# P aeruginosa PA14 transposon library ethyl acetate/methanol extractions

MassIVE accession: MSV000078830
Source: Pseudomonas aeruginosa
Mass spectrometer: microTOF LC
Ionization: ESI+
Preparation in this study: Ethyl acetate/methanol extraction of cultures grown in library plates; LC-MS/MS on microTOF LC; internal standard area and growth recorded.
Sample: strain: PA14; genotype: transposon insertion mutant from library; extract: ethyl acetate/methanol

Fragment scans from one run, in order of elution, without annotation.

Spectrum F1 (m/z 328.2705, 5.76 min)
(159.070,100%)
(326.248,61%)
(172.075,29%)
(231.079,28%)
(326.370,27%)
(184.083,26%)
(255.131,25%)
(213.111,21%)
(233.079,21%)
(185.083,18%)
(162.058,16%)
(175.064,16%)
(191.031,14%)
(195.069,14%)
(228.124,13%)

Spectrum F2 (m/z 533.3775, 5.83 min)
(153.129,100%)
(181.160,95%)
(163.151,71%)
(171.139,45%)
(135.121,42%)
(199.170,33%)
(154.131,19%)
(95.088,17%)
(97.072,16%)
(182.162,13%)
(111.084,8%)
(164.153,8%)
(81.072,7%)
(157.130,6%)
(200.168,4%)
(139.146,4%)
(143.102,4%)
(93.068,3%)
(113.101,3%)
(83.087,3%)
(112.087,3%)
(109.104,3%)
(115.104,3%)
(126.103,3%)
(237.066,3%)
(244.175,3%)
(69.076,3%)
(85.032,3%)

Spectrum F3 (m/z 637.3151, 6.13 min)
(581.242,100%)
(525.178,48%)
(393.086,44%)
(337.019,37%)
(637.313,23%)
(338.022,21%)
(582.240,20%)
(175.014,17%)
(394.075,14%)
(227.047,13%)
(147.115,13%)
(526.183,13%)
(583.243,13%)
(163.017,11%)
(278.999,11%)
(295.103,10%)
(151.011,9%)
(283.209,9%)
(155.084,8%)
(410.872,8%)
(259.148,8%)
(469.109,7%)
(555.273,7%)
(239.049,6%)
(258.153,6%)
(369.258,6%)
(590.633,6%)
(413.050,6%)

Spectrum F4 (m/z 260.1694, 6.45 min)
(260.167,100%)
(175.064,53%)
(146.060,20%)
(188.069,17%)
(176.074,9%)
(245.132,8%)
(147.067,7%)
(70.065,6%)
(174.054,6%)
(258.133,6%)
(186.086,6%)
(163.066,6%)
(187.061,6%)
(149.072,5%)

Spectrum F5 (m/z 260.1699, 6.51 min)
(175.063,100%)
(188.074,33%)
(201.088,15%)
(258.144,14%)
(176.070,12%)
(142.067,11%)
(147.076,11%)
(161.046,11%)
(186.068,10%)
(119.062,9%)

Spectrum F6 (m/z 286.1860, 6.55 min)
(186.056,100%)
(175.063,94%)
(188.074,60%)
(284.294,26%)
(202.087,25%)
(187.061,17%)
(174.054,16%)
(189.080,15%)
(241.177,13%)
(244.135,11%)
(214.099,11%)
(284.169,11%)
(146.053,11%)
(100.079,10%)
(172.075,10%)
(184.083,10%)
(200.072,10%)
(201.070,10%)
(203.100,9%)
(173.080,9%)
(199.064,8%)
(133.053,8%)
(273.248,8%)

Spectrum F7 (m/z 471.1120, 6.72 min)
(172.115,100%)
(368.355,60%)
(311.298,48%)
(312.304,36%)
(328.321,31%)
(288.035,26%)
(116.057,25%)
(369.352,13%)
(102.091,13%)
(308.159,13%)
(205.075,12%)
(286.037,11%)
(128.144,10%)
(469.477,10%)
(268.029,9%)
(370.355,9%)
(298.029,9%)
(468.451,8%)
(177.171,7%)

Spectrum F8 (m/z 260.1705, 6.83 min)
(260.167,100%)
(175.063,72%)
(147.064,30%)
(176.069,17%)
(188.070,12%)
(146.060,11%)
(189.077,10%)

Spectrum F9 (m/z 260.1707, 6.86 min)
(175.061,100%)
(146.060,21%)
(176.069,21%)
(147.063,18%)
(188.071,16%)
(162.050,14%)
(202.083,8%)
(93.053,8%)
(92.066,7%)
(215.098,7%)
(201.106,6%)
(189.090,6%)

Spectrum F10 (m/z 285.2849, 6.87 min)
(175.063,100%)
(186.055,56%)
(188.073,35%)
(200.067,35%)
(147.063,19%)
(174.060,15%)
(159.070,14%)
(146.060,13%)
(215.088,9%)
(158.059,8%)
(187.052,7%)
(201.084,7%)
(282.726,6%)
(132.048,6%)
(170.062,6%)
(185.080,6%)
(162.061,6%)
(93.059,5%)
(177.043,5%)
(133.060,5%)
(142.904,5%)
(189.080,5%)
(184.074,5%)
(190.019,5%)

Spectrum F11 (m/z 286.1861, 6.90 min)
(286.182,100%)
(186.056,84%)
(175.062,53%)
(188.065,26%)
(147.072,13%)
(184.074,11%)
(159.062,10%)
(146.068,9%)
(200.070,8%)
(219.098,7%)
(284.304,7%)
(187.061,7%)
(142.067,7%)
(174.047,6%)
(200.203,6%)
(112.040,6%)
(202.089,6%)
(189.078,5%)
(202.156,5%)
(198.076,5%)
(144.049,5%)
(284.207,5%)
(198.161,4%)
(201.083,4%)
(176.065,4%)

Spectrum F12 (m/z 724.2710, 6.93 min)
(683.232,100%)
(685.229,38%)
(684.238,26%)
(667.200,13%)
(686.234,9%)
(359.044,9%)
(669.196,8%)
(722.358,7%)
(721.355,7%)
(399.079,6%)
(415.104,5%)
(668.204,4%)
(685.433,4%)
(335.029,4%)
(361.048,3%)
(418.117,3%)
(627.165,3%)
(549.215,3%)
(629.155,3%)
(226.962,3%)
(687.239,3%)
(279.107,3%)
(333.028,3%)
(241.196,3%)
(385.102,2%)
(478.051,2%)
(493.153,2%)
(371.220,2%)

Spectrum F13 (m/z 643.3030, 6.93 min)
(643.294,100%)
(203.045,10%)
(297.127,9%)
(185.174,8%)
(456.109,7%)
(425.220,7%)
(605.833,6%)
(250.187,5%)
(311.300,5%)

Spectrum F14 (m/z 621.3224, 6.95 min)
(279.117,100%)
(223.055,93%)
(509.186,70%)
(215.143,47%)
(453.117,32%)
(241.061,31%)
(335.176,27%)
(510.191,27%)
(205.039,22%)
(565.263,22%)
(271.204,21%)
(397.050,16%)
(159.074,15%)
(329.241,14%)
(224.058,12%)
(320.133,11%)
(321.020,11%)
(232.069,10%)
(574.313,10%)
(231.128,10%)
(398.038,9%)
(455.129,9%)
(132.092,9%)
(244.185,8%)
(566.276,8%)
(145.107,8%)
(288.197,8%)
(618.527,8%)

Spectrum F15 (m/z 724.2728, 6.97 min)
(683.237,100%)
(685.234,56%)
(684.238,36%)
(721.362,14%)
(415.116,12%)
(627.170,11%)
(381.064,10%)
(667.203,10%)
(241.194,10%)
(359.050,9%)
(493.164,9%)
(333.035,8%)
(549.225,7%)
(417.110,7%)
(361.045,6%)
(399.083,5%)
(669.186,5%)
(722.362,5%)
(257.192,5%)
(686.243,5%)
(387.090,5%)
(215.154,5%)
(425.680,5%)
(435.126,4%)
(341.025,4%)
(622.704,4%)
(329.229,4%)
(383.078,4%)

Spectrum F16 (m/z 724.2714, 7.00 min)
(683.237,100%)
(685.233,36%)
(684.239,35%)
(686.241,13%)
(667.195,12%)
(359.046,11%)
(668.207,8%)
(415.108,8%)
(339.356,6%)
(241.193,6%)
(433.124,5%)
(627.173,5%)
(399.078,5%)
(333.030,5%)
(361.049,4%)
(102.091,4%)
(360.057,4%)
(493.157,4%)
(238.945,3%)
(669.202,3%)
(289.107,3%)
(335.055,3%)
(571.126,3%)
(416.116,3%)
(319.188,3%)
(342.262,3%)
(173.139,3%)
(263.082,3%)

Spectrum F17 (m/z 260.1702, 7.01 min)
(260.167,100%)
(175.063,61%)
(188.068,12%)
(147.069,8%)
(176.070,7%)
(189.090,4%)
(146.060,4%)
(174.063,3%)
(245.262,3%)
(172.067,3%)
(158.059,3%)
(186.057,3%)
(148.062,3%)
(202.093,3%)
(258.190,3%)
(187.065,2%)

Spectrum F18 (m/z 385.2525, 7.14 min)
(273.121,100%)
(160.997,61%)
(102.014,25%)
(274.126,13%)
(275.119,10%)
(118.975,8%)
(162.993,4%)
(161.995,3%)
(231.103,3%)
(104.009,2%)

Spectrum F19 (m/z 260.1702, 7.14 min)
(260.166,100%)
(175.064,70%)
(188.069,20%)
(176.067,12%)
(147.069,10%)
(174.055,8%)
(146.062,7%)
(186.058,6%)
(190.081,6%)
(197.087,5%)
(187.062,5%)
(233.129,4%)
(184.023,4%)
(189.081,4%)
(214.128,4%)
(200.114,3%)
(177.080,3%)
(240.139,3%)
(257.295,3%)
(258.165,3%)
(235.236,3%)

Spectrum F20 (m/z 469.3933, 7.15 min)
(469.389,100%)
(116.056,30%)
(450.425,11%)
(172.119,8%)
(87.049,8%)
(273.217,7%)
(311.301,7%)
(421.746,7%)
(128.145,6%)
(286.027,6%)
(173.106,6%)
(260.186,5%)
(466.446,5%)
(467.313,5%)
(449.397,5%)
(178.131,4%)
(429.319,4%)

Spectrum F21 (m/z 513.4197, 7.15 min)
(513.413,100%)
(374.089,10%)
(116.049,9%)
(334.350,7%)
(284.176,7%)
(468.499,7%)
(446.241,6%)
(172.118,6%)
(111.118,5%)
(347.008,5%)
(453.284,5%)
(469.320,4%)

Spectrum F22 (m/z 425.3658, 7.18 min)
(425.360,100%)
(369.309,8%)
(91.024,7%)
(423.332,6%)
(423.183,5%)
(394.225,5%)
(407.294,5%)

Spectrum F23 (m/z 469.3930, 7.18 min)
(469.389,100%)
(172.117,22%)
(467.386,10%)
(287.041,6%)
(173.139,6%)
(328.329,6%)
(344.365,5%)
(340.262,5%)
(212.127,4%)
(368.342,4%)
(429.319,4%)
(286.027,4%)
(237.991,3%)

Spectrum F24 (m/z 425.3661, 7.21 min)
(423.330,100%)
(289.009,12%)
(311.289,7%)
(355.188,7%)
(188.170,6%)
(391.262,5%)
(407.283,5%)

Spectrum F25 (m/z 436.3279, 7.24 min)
(436.323,100%)
(380.257,12%)
(421.288,5%)
(406.270,4%)
(420.295,4%)
(351.223,3%)
(423.093,3%)
(95.087,3%)
(434.257,3%)
(332.301,3%)
(283.263,2%)
(364.229,2%)
(365.240,2%)
(378.241,2%)
(381.251,2%)
(379.258,2%)
(404.251,2%)
(422.504,2%)
(367.680,2%)
(218.081,2%)
(433.905,1%)

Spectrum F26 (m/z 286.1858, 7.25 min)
(286.183,100%)
(175.064,59%)
(186.055,41%)
(188.073,26%)
(200.075,13%)
(146.063,10%)
(240.227,5%)
(176.067,5%)
(215.079,4%)
(284.335,4%)
(242.088,4%)
(187.061,4%)
(226.078,4%)
(185.088,4%)
(174.054,3%)
(202.080,3%)
(173.084,3%)
(259.148,3%)
(227.085,3%)
(158.059,3%)
(170.058,3%)
(118.069,3%)
(214.099,3%)
(212.071,3%)
(171.098,2%)
(266.162,2%)
(201.077,2%)
(246.160,2%)

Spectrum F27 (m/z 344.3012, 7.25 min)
(344.297,100%)
(328.263,28%)
(329.268,22%)
(330.271,6%)
(342.248,6%)
(189.115,5%)
(240.228,5%)
(175.098,5%)
(331.047,4%)
(332.859,4%)
(245.172,3%)
(332.080,3%)
(274.228,3%)
(159.062,3%)
(216.128,3%)
(342.404,3%)
(188.109,2%)
(309.089,2%)
(342.694,2%)

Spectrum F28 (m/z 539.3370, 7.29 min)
(497.282,100%)
(498.296,28%)
(235.059,11%)
(162.091,10%)
(130.172,10%)
(497.462,9%)
(184.984,9%)
(254.145,9%)
(365.204,9%)
(499.290,8%)
(256.242,8%)
(258.164,8%)
(165.124,7%)
(385.159,7%)
(497.847,7%)
(302.180,6%)
(389.178,6%)
(441.214,6%)
(536.629,6%)
(537.380,4%)

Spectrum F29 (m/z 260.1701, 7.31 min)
(175.064,100%)
(146.069,9%)
(258.151,7%)
(144.076,6%)
(147.058,6%)
(186.060,6%)
(174.046,5%)
(189.076,5%)
(173.093,5%)
(176.078,5%)
(148.062,4%)
(172.076,4%)
(188.070,4%)
(200.083,4%)
(230.122,4%)
(187.061,3%)

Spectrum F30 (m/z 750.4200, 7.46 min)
(709.375,100%)
(710.385,49%)
(711.382,23%)
(661.656,13%)
(693.358,13%)
(333.068,12%)
(503.220,8%)
(631.385,8%)
(654.315,7%)
(713.385,7%)
(433.115,7%)
(529.315,7%)
(710.853,7%)
(431.128,6%)
(555.483,6%)
(655.310,6%)
(695.345,6%)
(708.154,6%)
(677.323,5%)
(709.087,5%)
(632.496,4%)

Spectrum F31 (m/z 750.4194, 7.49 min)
(709.376,100%)
(710.387,50%)
(711.379,45%)
(693.335,11%)
(712.396,10%)
(694.356,9%)
(521.221,8%)
(696.734,7%)
(695.334,6%)
(709.680,4%)
(487.178,4%)
(653.316,4%)
(299.030,4%)
(442.315,3%)
(637.323,3%)
(197.990,3%)
(333.079,3%)
(401.187,3%)
(441.284,3%)
(713.352,3%)
(709.961,3%)
(505.209,3%)
(707.652,3%)
(631.407,3%)

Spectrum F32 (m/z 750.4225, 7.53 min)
(709.380,100%)
(711.378,43%)
(710.379,41%)
(693.347,23%)
(712.382,19%)
(695.340,6%)
(277.127,5%)
(463.241,4%)
(621.477,4%)
(679.314,4%)
(315.044,4%)
(317.027,4%)
(713.370,4%)
(251.095,3%)
(326.216,3%)
(710.138,3%)
(331.146,3%)
(387.230,3%)
(389.214,3%)
(615.507,3%)
(694.356,3%)

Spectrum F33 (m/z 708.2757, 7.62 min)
(667.240,100%)
(669.235,50%)
(651.211,33%)
(668.250,32%)
(383.083,15%)
(299.030,12%)
(670.236,11%)
(653.200,10%)
(223.051,9%)
(433.124,8%)
(435.117,7%)
(333.035,7%)
(279.119,6%)
(341.038,6%)
(595.137,6%)
(415.117,6%)
(301.015,6%)
(611.177,6%)
(434.129,6%)
(343.066,5%)
(417.126,5%)
(315.058,5%)
(317.035,5%)
(445.040,5%)
(399.084,5%)
(461.081,4%)
(686.251,4%)
(613.171,4%)

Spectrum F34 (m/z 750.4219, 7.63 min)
(709.378,100%)
(711.387,46%)
(710.386,28%)
(712.367,12%)
(672.508,11%)
(693.351,8%)
(668.250,7%)
(653.308,7%)
(387.233,7%)
(359.104,6%)
(186.000,6%)
(618.625,6%)
(713.385,6%)
(695.360,5%)
(257.080,5%)
(638.321,5%)
(337.071,4%)
(651.205,4%)
(598.266,4%)
(217.104,4%)
(669.223,3%)
(747.561,3%)
(694.393,3%)

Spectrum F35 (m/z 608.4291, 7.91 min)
(608.425,100%)
(565.264,15%)
(401.983,8%)
(355.105,6%)
(606.430,6%)
(566.294,5%)

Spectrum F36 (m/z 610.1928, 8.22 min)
(355.068,100%)
(356.063,54%)
(239.095,44%)
(299.061,41%)
(285.005,36%)
(281.049,35%)
(268.002,16%)
(286.011,15%)
(266.998,14%)
(358.062,14%)
(221.086,13%)
(282.048,13%)
(301.063,13%)
(300.055,11%)
(222.089,11%)
(418.988,10%)
(241.086,10%)
(373.095,10%)
(73.051,9%)
(402.963,9%)
(149.048,9%)
(233.078,8%)
(265.028,8%)
(416.028,8%)
(400.986,8%)
(439.250,8%)
(240.098,8%)
(268.996,7%)

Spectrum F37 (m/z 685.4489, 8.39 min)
(685.440,100%)
(495.277,2%)
(496.266,1%)
(590.512,1%)
(552.331,1%)
(608.399,1%)
(440.203,1%)
(551.373,1%)
(185.114,1%)
(314.797,1%)
(609.421,1%)
(557.351,1%)
(384.146,1%)
(516.840,1%)
(383.130,1%)
(658.958,1%)
(682.982,1%)
(413.268,1%)
(653.195,1%)

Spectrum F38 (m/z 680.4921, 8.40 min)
(495.269,100%)
(551.329,97%)
(607.399,78%)
(439.207,58%)
(383.145,24%)
(440.211,24%)
(552.341,23%)
(496.279,23%)
(664.456,21%)
(663.455,20%)
(608.399,20%)
(497.283,9%)
(282.331,8%)
(384.150,7%)
(251.051,6%)
(480.243,5%)
(609.385,4%)
(512.199,4%)
(665.420,4%)
(553.325,3%)
(677.447,3%)

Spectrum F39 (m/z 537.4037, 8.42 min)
(537.397,100%)
(369.202,5%)
(534.300,2%)
(231.099,2%)

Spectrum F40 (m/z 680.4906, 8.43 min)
(495.267,100%)
(439.202,79%)
(551.331,73%)
(607.392,70%)
(663.456,44%)
(552.325,42%)
(496.275,34%)
(608.400,26%)
(383.145,22%)
(553.340,12%)
(384.149,12%)
(440.205,12%)
(677.431,7%)
(609.397,7%)
(497.268,6%)
(603.092,6%)
(604.330,5%)
(643.941,5%)
(327.059,5%)
(636.426,4%)
(363.166,4%)
(183.064,4%)
(495.957,4%)
(528.232,4%)
(610.392,4%)
(664.474,4%)
(149.127,3%)
(307.109,3%)

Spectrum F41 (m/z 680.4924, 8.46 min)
(551.328,100%)
(495.266,91%)
(607.392,77%)
(496.269,46%)
(439.201,41%)
(608.396,37%)
(663.455,30%)
(383.145,25%)
(552.325,20%)
(440.204,13%)
(384.144,11%)
(664.459,10%)
(609.394,9%)
(497.263,5%)
(553.337,4%)
(665.466,3%)
(363.170,3%)
(610.407,3%)
(327.081,3%)
(419.235,2%)
(453.363,2%)
(496.503,2%)
(441.201,2%)
(607.607,2%)
(678.635,2%)

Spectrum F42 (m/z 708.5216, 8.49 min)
(495.263,100%)
(607.390,66%)
(551.324,54%)
(439.205,51%)
(608.392,29%)
(496.271,29%)
(383.145,25%)
(552.322,21%)
(663.450,19%)
(363.174,9%)
(440.211,9%)
(441.217,8%)
(664.472,8%)
(308.114,7%)
(687.424,7%)
(553.340,7%)
(327.023,6%)
(307.119,6%)
(384.143,6%)
(563.578,6%)
(537.384,6%)
(601.306,6%)
(602.933,4%)
(648.166,4%)
(705.482,4%)
(609.398,4%)
(665.289,3%)
(665.457,3%)

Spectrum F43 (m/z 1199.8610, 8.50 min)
(537.396,100%)
(538.397,27%)
(685.436,12%)
(539.392,6%)
(686.438,4%)

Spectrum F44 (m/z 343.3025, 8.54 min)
(240.233,100%)
(241.239,12%)
(140.143,11%)
(340.353,8%)
(282.275,7%)
(284.260,6%)
(341.259,6%)
(183.201,6%)
(239.131,5%)

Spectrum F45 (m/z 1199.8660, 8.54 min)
(537.395,100%)
(538.397,30%)
(685.433,13%)
(539.396,8%)
(686.437,6%)
(687.441,2%)

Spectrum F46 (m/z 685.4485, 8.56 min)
(497.283,100%)
(496.270,97%)
(588.712,67%)
(326.274,62%)
(354.790,57%)
(384.125,52%)
(495.287,50%)
(386.139,47%)
(440.215,47%)
(608.400,47%)
(665.467,45%)
(344.138,41%)
(441.213,41%)
(203.053,40%)
(334.138,34%)
(553.349,33%)
(609.394,33%)
(682.197,26%)

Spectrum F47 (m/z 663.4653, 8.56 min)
(495.267,100%)
(551.327,63%)
(383.141,37%)
(439.207,34%)
(552.323,30%)
(496.272,28%)
(607.395,21%)
(307.110,17%)
(384.147,14%)
(553.330,11%)
(608.409,11%)
(440.214,10%)
(327.087,8%)
(228.152,7%)
(494.904,6%)
(497.271,6%)
(506.427,5%)
(441.201,5%)
(501.120,5%)
(329.078,4%)
(332.125,4%)
(503.119,4%)
(552.167,4%)
(149.118,4%)
(496.944,3%)
(498.030,3%)

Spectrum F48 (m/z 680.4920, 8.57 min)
(495.267,100%)
(439.200,76%)
(551.325,74%)
(607.393,47%)
(608.398,47%)
(552.327,40%)
(663.454,39%)
(496.267,37%)
(327.069,10%)
(383.141,9%)
(363.171,8%)
(309.132,8%)
(539.406,7%)
(449.273,6%)
(621.334,6%)
(251.054,6%)
(307.130,6%)
(440.192,6%)
(533.884,6%)
(664.463,5%)
